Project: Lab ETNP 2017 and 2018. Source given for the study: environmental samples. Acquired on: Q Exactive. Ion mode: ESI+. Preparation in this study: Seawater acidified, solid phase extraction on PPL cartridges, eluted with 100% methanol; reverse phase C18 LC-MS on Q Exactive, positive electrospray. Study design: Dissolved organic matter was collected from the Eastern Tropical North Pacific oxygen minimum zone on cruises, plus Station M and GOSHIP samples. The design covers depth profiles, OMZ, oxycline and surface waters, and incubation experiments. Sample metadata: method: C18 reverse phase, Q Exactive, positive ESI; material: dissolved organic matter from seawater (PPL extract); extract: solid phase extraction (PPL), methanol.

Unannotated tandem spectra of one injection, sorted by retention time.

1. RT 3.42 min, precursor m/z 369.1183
189.091(53%)|215.107(56%)|231.101(54%)
259.097(67%)|287.092(75%)|287.128(74%)
305.103(94%)|305.140(55%)|323.115(72%)
333.099(69%)|333.136(62%)|351.112(100%)
351.152(73%)|369.121(57%)

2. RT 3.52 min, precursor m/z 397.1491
215.107(42%)|227.107(49%)|269.117(46%)
273.113(48%)|287.092(50%)|287.128(67%)
315.086(42%)|315.123(71%)|333.098(64%)
333.135(68%)|343.119(45%)|361.131(83%)
379.105(52%)|379.147(100%)

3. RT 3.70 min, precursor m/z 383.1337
215.107(43%)|227.107(48%)|229.123(50%)
231.102(47%)|255.102(53%)|257.118(40%)
259.097(52%)|273.113(77%)|291.123(47%)
301.108(83%)|319.119(99%)|337.132(44%)
347.114(76%)|365.124(100%)

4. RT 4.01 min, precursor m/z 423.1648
239.107(49%)|253.123(57%)|269.118(50%)
285.113(57%)|313.107(66%)|313.144(70%)
341.102(49%)|341.140(79%)|359.110(83%)
359.154(78%)|377.120(64%)|387.149(81%)
405.120(66%)|405.167(100%)

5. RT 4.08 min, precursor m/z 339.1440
173.096(49%)|187.112(44%)|201.091(47%)
215.107(51%)|229.123(65%)|247.097(45%)
257.118(66%)|275.092(54%)|275.129(93%)
293.103(40%)|293.141(44%)|303.124(85%)
321.098(47%)|321.139(100%)

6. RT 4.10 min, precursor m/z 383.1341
227.107(44%)|231.102(49%)|245.117(48%)
259.097(45%)|273.113(71%)|291.124(45%)
301.108(75%)|301.144(54%)|319.118(100%)
337.127(55%)|347.113(76%)|347.150(43%)
365.121(79%)|383.129(53%)

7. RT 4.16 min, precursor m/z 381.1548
201.091(43%)|215.107(46%)|229.123(41%)
257.117(44%)|271.097(43%)|271.134(60%)
299.128(76%)|317.102(54%)|317.140(90%)
335.113(48%)|335.151(50%)|345.134(81%)
363.109(48%)|363.148(100%)

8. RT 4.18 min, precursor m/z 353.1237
173.096(51%)|215.107(56%)|229.122(51%)
243.102(66%)|261.113(61%)|271.097(55%)
271.133(56%)|289.108(100%)|289.144(78%)
307.119(70%)|317.140(62%)|335.115(79%)
335.155(81%)|353.126(77%)

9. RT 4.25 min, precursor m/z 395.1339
215.107(56%)|257.117(60%)|285.113(82%)
303.124(56%)|313.107(80%)|313.144(72%)
331.118(97%)|331.155(72%)|349.129(81%)
359.113(75%)|359.151(60%)|377.126(100%)
377.164(83%)|395.136(99%)

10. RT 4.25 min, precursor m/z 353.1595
173.096(54%)|201.091(51%)|215.107(72%)
229.122(60%)|243.101(61%)|261.112(65%)
271.133(63%)|289.107(100%)|289.144(93%)
307.118(77%)|317.102(75%)|317.139(71%)
335.115(82%)|335.153(83%)

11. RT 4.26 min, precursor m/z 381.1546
211.111(38%)|229.122(50%)|243.102(49%)
257.117(45%)|271.133(63%)|289.107(40%)
299.128(75%)|317.102(61%)|317.139(85%)
335.113(49%)|335.151(45%)|345.134(82%)
363.107(51%)|363.148(100%)

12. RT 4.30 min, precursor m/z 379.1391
227.107(44%)|241.122(39%)|269.118(51%)
273.113(36%)|287.128(45%)|297.113(37%)
315.124(72%)|315.160(32%)|333.136(55%)
343.119(47%)|343.156(39%)|361.132(65%)
361.169(40%)|379.142(100%)

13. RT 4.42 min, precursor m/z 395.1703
229.122(48%)|243.101(49%)|257.117(57%)
285.113(70%)|303.123(55%)|313.107(64%)
313.144(71%)|331.118(100%)|331.155(62%)
349.130(69%)|359.113(60%)|359.150(66%)
377.125(85%)|377.164(90%)

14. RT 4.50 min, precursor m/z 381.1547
173.096(40%)|215.107(38%)|229.122(47%)
257.118(48%)|271.133(66%)|289.144(41%)
299.128(80%)|303.124(39%)|317.102(39%)
317.139(100%)|335.151(52%)|345.134(87%)
363.146(99%)|381.157(91%)

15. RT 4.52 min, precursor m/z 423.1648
225.128(38%)|227.107(42%)|241.122(44%)
253.123(41%)|299.128(51%)|313.144(56%)
323.128(38%)|331.155(42%)|341.139(71%)
359.112(42%)|359.150(100%)|369.132(39%)
387.145(67%)|405.159(96%)

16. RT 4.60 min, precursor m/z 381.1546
173.096(43%)|211.112(43%)|215.107(46%)
229.122(62%)|243.138(45%)|257.117(55%)
271.133(79%)|289.144(47%)|299.128(76%)
317.139(100%)|335.150(61%)|345.134(92%)
363.146(87%)|381.159(77%)

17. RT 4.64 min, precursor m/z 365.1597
227.107(49%)|241.122(54%)|255.138(46%)
273.113(51%)|273.149(46%)|283.133(66%)
301.108(68%)|301.144(91%)|319.118(52%)
319.155(47%)|329.139(67%)|347.113(51%)
347.152(100%)|365.165(99%)

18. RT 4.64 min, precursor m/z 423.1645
253.123(49%)|271.133(46%)|285.149(42%)
295.133(42%)|299.128(60%)|313.144(49%)
327.123(42%)|341.139(90%)|359.112(46%)
359.150(90%)|377.164(48%)|387.145(77%)
405.157(100%)|423.170(96%)

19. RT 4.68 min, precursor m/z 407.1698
227.107(48%)|241.122(41%)|269.118(42%)
283.133(46%)|297.112(48%)|297.149(50%)
325.144(69%)|343.118(69%)|343.155(84%)
361.129(64%)|371.151(72%)|389.125(62%)
389.169(81%)|407.176(100%)

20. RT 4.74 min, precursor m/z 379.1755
227.107(49%)|241.123(52%)|255.102(45%)
269.118(66%)|287.128(69%)|297.112(50%)
297.149(65%)|315.123(100%)|315.160(65%)
333.134(82%)|343.118(55%)|343.156(52%)
361.129(90%)|361.168(66%)

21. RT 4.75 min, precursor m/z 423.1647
253.124(37%)|257.117(38%)|271.133(44%)
295.133(51%)|299.128(56%)|313.144(59%)
341.139(85%)|359.112(42%)|359.150(77%)
369.134(40%)|377.165(51%)|387.144(72%)
405.159(89%)|423.169(100%)

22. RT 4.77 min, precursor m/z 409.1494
253.123(37%)|257.118(46%)|281.117(44%)
285.113(48%)|299.128(74%)|317.139(47%)
327.123(73%)|327.160(49%)|345.134(100%)
363.145(66%)|373.125(71%)|373.173(38%)
391.136(96%)|409.146(97%)

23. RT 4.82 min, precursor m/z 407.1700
255.138(31%)|283.133(29%)|297.112(29%)
297.149(32%)|315.123(29%)|325.144(45%)
343.117(38%)|343.155(64%)|361.129(32%)
361.167(36%)|371.150(46%)|389.124(37%)
389.165(63%)|407.175(100%)

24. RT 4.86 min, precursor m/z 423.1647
173.096(43%)|239.108(40%)|281.117(46%)
295.133(51%)|299.128(56%)|313.144(62%)
341.139(83%)|345.134(49%)|359.150(81%)
369.133(42%)|377.162(56%)|387.143(80%)
405.156(92%)|423.170(100%)

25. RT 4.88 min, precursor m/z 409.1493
257.117(48%)|271.133(45%)|285.113(54%)
299.128(65%)|317.139(54%)|327.123(61%)
327.160(56%)|345.133(96%)|345.170(45%)
363.143(73%)|373.128(64%)|373.166(56%)
391.135(100%)|409.144(97%)

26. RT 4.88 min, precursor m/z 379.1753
227.107(41%)|241.122(48%)|255.139(39%)
269.117(53%)|271.133(40%)|287.128(71%)
297.149(53%)|315.123(93%)|315.160(74%)
333.134(77%)|343.117(48%)|343.155(57%)
361.129(100%)|361.167(61%)

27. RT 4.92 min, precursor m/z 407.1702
255.139(38%)|283.133(43%)|297.149(51%)
301.144(34%)|315.160(34%)|325.144(59%)
343.118(51%)|343.155(83%)|361.128(39%)
361.167(48%)|371.151(56%)|389.122(50%)
389.163(83%)|407.173(100%)

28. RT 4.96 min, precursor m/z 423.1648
173.096(46%)|211.112(43%)|255.138(44%)
295.133(59%)|299.128(48%)|313.144(76%)
317.140(42%)|331.155(44%)|341.139(93%)
359.150(98%)|377.161(58%)|387.141(87%)
405.158(100%)|423.170(98%)

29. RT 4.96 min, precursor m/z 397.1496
241.122(50%)|245.117(54%)|269.117(58%)
273.112(62%)|287.128(81%)|305.138(51%)
315.123(86%)|315.160(60%)|333.133(100%)
351.145(53%)|361.128(75%)|361.166(58%)
379.135(89%)|397.145(57%)

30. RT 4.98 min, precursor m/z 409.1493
241.123(44%)|285.112(55%)|299.128(69%)
299.164(44%)|317.139(51%)|327.123(57%)
327.160(53%)|345.134(100%)|363.145(66%)
373.128(59%)|373.166(60%)|391.133(79%)
391.184(49%)|409.144(88%)

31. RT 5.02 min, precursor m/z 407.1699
241.123(34%)|255.138(33%)|269.154(34%)
297.112(40%)|297.149(51%)|315.160(38%)
325.144(52%)|343.117(40%)|343.155(70%)
361.167(48%)|371.150(56%)|389.122(41%)
389.163(70%)|407.175(100%)

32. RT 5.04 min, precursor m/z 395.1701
229.123(43%)|243.138(44%)|271.133(56%)
285.112(46%)|285.149(60%)|303.123(44%)
313.144(76%)|331.118(56%)|331.155(100%)
349.166(45%)|359.150(82%)|377.123(49%)
377.161(81%)|395.173(72%)

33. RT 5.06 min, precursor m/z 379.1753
227.108(51%)|241.123(51%)|269.118(64%)
287.128(72%)|297.112(58%)|297.149(53%)
315.123(100%)|315.160(91%)|333.134(83%)
343.117(51%)|343.155(75%)|361.129(99%)
361.166(97%)|379.180(93%)

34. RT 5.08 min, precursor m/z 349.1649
215.107(44%)|229.123(42%)|243.138(48%)
257.117(50%)|257.154(38%)|267.138(37%)
285.113(54%)|285.149(67%)|303.123(56%)
303.160(54%)|313.144(49%)|331.118(62%)
331.155(81%)|349.169(100%)

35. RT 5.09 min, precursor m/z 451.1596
239.107(39%)|295.134(37%)|297.149(36%)
299.128(38%)|313.143(43%)|323.128(40%)
327.123(38%)|341.139(56%)|369.130(46%)
387.138(56%)|387.188(46%)|415.130(46%)
433.141(66%)|451.154(100%)

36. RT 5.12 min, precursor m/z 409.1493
285.112(45%)|299.128(61%)|303.122(43%)
317.139(49%)|327.123(62%)|327.159(47%)
345.133(100%)|345.170(60%)|363.144(62%)
373.128(52%)|373.166(52%)|391.139(82%)
391.178(66%)|409.144(99%)

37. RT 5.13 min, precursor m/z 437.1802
199.112(46%)|299.128(57%)|309.148(51%)
313.144(61%)|327.123(49%)|327.160(61%)
355.155(83%)|359.151(47%)|373.167(100%)
383.148(54%)|391.184(53%)|401.163(90%)
419.131(54%)|419.177(90%)

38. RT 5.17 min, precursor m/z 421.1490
269.118(23%)|283.133(24%)|297.148(28%)
311.128(30%)|329.138(26%)|339.122(23%)
339.160(32%)|357.133(34%)|357.171(39%)
375.142(31%)|385.167(33%)|403.139(34%)
403.186(38%)|421.143(100%)

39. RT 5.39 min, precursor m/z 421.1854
283.133(44%)|297.149(46%)|311.128(45%)
311.164(46%)|329.139(41%)|339.159(66%)
357.132(57%)|357.170(79%)|375.140(48%)
385.118(41%)|385.167(73%)|403.138(73%)
403.183(96%)|421.191(100%)

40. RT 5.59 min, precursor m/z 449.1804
107.085(35%)|109.065(35%)|123.080(36%)
135.080(35%)|161.096(36%)|171.117(37%)
279.138(34%)|325.144(47%)|339.160(51%)
367.153(53%)|385.164(61%)|403.178(43%)
413.155(60%)|431.169(100%)

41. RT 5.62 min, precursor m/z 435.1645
109.065(18%)|311.128(25%)|325.143(21%)
343.155(19%)|353.135(19%)|353.177(22%)
371.146(33%)|371.191(22%)|389.155(22%)
399.138(23%)|399.185(19%)|417.145(25%)
417.203(25%)|435.162(100%)

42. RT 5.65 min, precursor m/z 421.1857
173.096(36%)|215.107(36%)|241.123(38%)
269.153(36%)|283.134(37%)|297.148(42%)
311.165(55%)|339.160(55%)|357.170(87%)
375.185(47%)|385.167(71%)|403.137(40%)
403.180(82%)|421.189(100%)

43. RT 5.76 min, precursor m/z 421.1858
255.138(32%)|297.149(39%)|311.165(44%)
315.159(32%)|329.176(35%)|339.160(56%)
343.155(33%)|357.133(36%)|357.170(79%)
375.186(39%)|385.167(53%)|403.136(32%)
403.179(77%)|421.189(100%)

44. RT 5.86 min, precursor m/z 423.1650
173.096(48%)|229.122(45%)|313.143(58%)
331.154(42%)|341.138(53%)|341.175(68%)
359.149(75%)|359.187(52%)|377.159(48%)
387.136(53%)|387.186(58%)|405.147(73%)
405.203(48%)|423.160(100%)

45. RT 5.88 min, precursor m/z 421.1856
135.080(32%)|241.123(32%)|269.154(39%)
283.133(33%)|297.149(49%)|311.164(43%)
315.160(32%)|339.160(70%)|343.155(45%)
357.170(75%)|375.184(34%)|385.165(53%)
403.180(79%)|421.190(100%)

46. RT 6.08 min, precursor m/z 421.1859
251.143(43%)|255.139(42%)|269.154(44%)
279.138(42%)|297.149(59%)|308.958(53%)
311.165(57%)|315.159(44%)|339.160(75%)
357.132(43%)|357.170(100%)|375.181(58%)
385.165(87%)|403.177(88%)

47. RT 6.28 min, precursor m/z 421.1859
145.101(24%)|157.102(25%)|269.154(26%)
297.149(35%)|311.165(38%)|315.160(24%)
329.176(28%)|339.159(36%)|343.155(28%)
357.170(54%)|375.182(35%)|385.163(35%)
403.178(51%)|421.192(100%)

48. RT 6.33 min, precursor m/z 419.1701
119.086(12%)|281.153(13%)|309.147(14%)
311.163(14%)|327.159(15%)|337.180(13%)
355.157(18%)|355.191(18%)|373.163(18%)
383.143(13%)|383.190(17%)|401.153(27%)
401.207(22%)|419.167(100%)

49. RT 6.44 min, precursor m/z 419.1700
173.096(14%)|187.112(12%)|215.108(12%)
309.147(14%)|313.143(12%)|327.158(16%)
337.179(19%)|355.158(18%)|355.189(20%)
373.161(19%)|383.189(16%)|401.152(29%)
401.197(23%)|419.167(100%)

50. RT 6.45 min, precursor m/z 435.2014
107.086(46%)|123.081(46%)|269.154(46%)
311.164(54%)|325.180(61%)|343.155(45%)
353.175(72%)|357.170(52%)|371.145(48%)
371.188(82%)|399.182(78%)|417.150(52%)
417.199(99%)|435.207(100%)

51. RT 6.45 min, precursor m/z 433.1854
107.086(17%)|119.086(18%)|145.101(17%)
173.096(18%)|225.128(18%)|323.165(19%)
327.159(18%)|341.175(17%)|351.160(24%)
369.169(35%)|387.182(26%)|397.161(22%)
415.174(32%)|433.191(100%)

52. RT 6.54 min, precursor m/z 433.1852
105.070(18%)|107.086(20%)|109.065(16%)
309.149(18%)|323.165(20%)|327.158(20%)
341.175(19%)|351.159(18%)|355.155(19%)
369.169(32%)|387.180(25%)|397.161(25%)
415.171(44%)|433.190(100%)

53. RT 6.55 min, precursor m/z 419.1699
119.085(17%)|171.117(14%)|295.168(14%)
309.150(14%)|327.158(19%)|337.178(21%)
355.152(27%)|355.191(19%)|373.162(16%)
373.207(14%)|383.188(22%)|401.152(29%)
401.204(23%)|419.166(100%)

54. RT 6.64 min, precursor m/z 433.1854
145.102(15%)|157.102(16%)|281.154(18%)
309.149(14%)|323.165(16%)|341.176(14%)
351.159(16%)|351.197(16%)|369.168(23%)
387.179(26%)|397.160(21%)|415.171(30%)
415.217(15%)|433.189(100%)

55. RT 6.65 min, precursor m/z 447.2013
107.086(56%)|109.065(55%)|119.086(68%)
121.065(45%)|123.081(51%)|145.101(47%)
149.096(47%)|187.112(52%)|251.144(45%)
365.174(59%)|383.186(100%)|387.180(48%)
411.177(87%)|429.191(91%)

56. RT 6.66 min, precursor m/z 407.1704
171.117(28%)|255.139(27%)|283.133(30%)
297.150(27%)|315.159(26%)|325.181(32%)
343.154(45%)|343.191(45%)|361.162(34%)
371.142(27%)|371.188(42%)|389.153(45%)
389.205(41%)|407.166(100%)

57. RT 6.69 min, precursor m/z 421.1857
145.102(25%)|157.102(25%)|269.154(25%)
297.149(33%)|311.164(36%)|325.143(26%)
329.176(27%)|339.160(36%)|343.154(27%)
357.170(51%)|375.180(26%)|385.161(33%)
403.173(62%)|421.190(100%)

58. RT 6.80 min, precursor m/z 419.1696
107.086(14%)|119.086(15%)|295.170(13%)
309.149(15%)|309.181(16%)|337.180(14%)
355.157(18%)|355.191(21%)|373.159(17%)
373.208(17%)|383.188(18%)|401.159(24%)
401.204(22%)|419.164(100%)

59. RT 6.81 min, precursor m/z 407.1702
213.128(22%)|269.154(26%)|283.133(23%)
283.165(23%)|315.159(26%)|325.180(31%)
329.175(25%)|343.159(32%)|343.189(35%)
361.161(32%)|371.189(30%)|389.154(49%)
389.203(38%)|407.164(100%)

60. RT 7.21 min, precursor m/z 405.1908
119.086(18%)|121.101(19%)|159.117(22%)
281.154(23%)|295.169(21%)|299.165(21%)
323.165(22%)|327.159(21%)|341.175(36%)
345.170(20%)|359.187(42%)|369.169(30%)
387.179(47%)|405.195(100%)

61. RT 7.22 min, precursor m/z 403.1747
107.086(11%)|109.065(10%)|121.101(10%)
159.117(10%)|241.122(9%)|283.133(9%)
325.181(11%)|339.162(18%)|339.192(17%)
357.169(18%)|367.191(15%)|385.161(25%)
385.208(21%)|403.173(100%)

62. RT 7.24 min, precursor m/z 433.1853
107.086(19%)|119.086(14%)|121.101(13%)
133.101(14%)|157.101(13%)|171.117(15%)
173.096(15%)|369.169(14%)|369.207(16%)
387.180(14%)|397.203(14%)|415.165(18%)
415.220(18%)|433.182(100%)

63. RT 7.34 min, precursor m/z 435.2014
107.085(30%)|109.065(22%)|119.086(20%)
133.101(22%)|145.101(20%)|187.112(25%)
311.164(24%)|339.159(20%)|353.175(32%)
371.183(39%)|389.196(20%)|399.176(31%)
417.189(43%)|435.207(100%)

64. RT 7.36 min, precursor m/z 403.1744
95.085(10%)|107.085(10%)|213.127(9%)
283.168(11%)|297.185(10%)|311.163(12%)
339.159(14%)|339.195(18%)|357.170(15%)
357.205(15%)|367.190(11%)|385.158(17%)
385.205(21%)|403.172(100%)

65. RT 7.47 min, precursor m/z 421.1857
95.085(25%)|109.065(17%)|145.101(18%)
157.101(23%)|227.107(19%)|297.148(17%)
339.197(23%)|357.169(37%)|357.207(17%)
375.178(43%)|385.163(18%)|403.169(32%)
403.215(18%)|421.182(100%)

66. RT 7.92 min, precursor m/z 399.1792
95.086(50%)|105.070(46%)|107.086(44%)
119.086(65%)|133.101(51%)|157.101(48%)
169.101(47%)|197.133(43%)|267.138(43%)
355.191(49%)|365.175(56%)|383.147(65%)
383.186(100%)|383.225(53%)
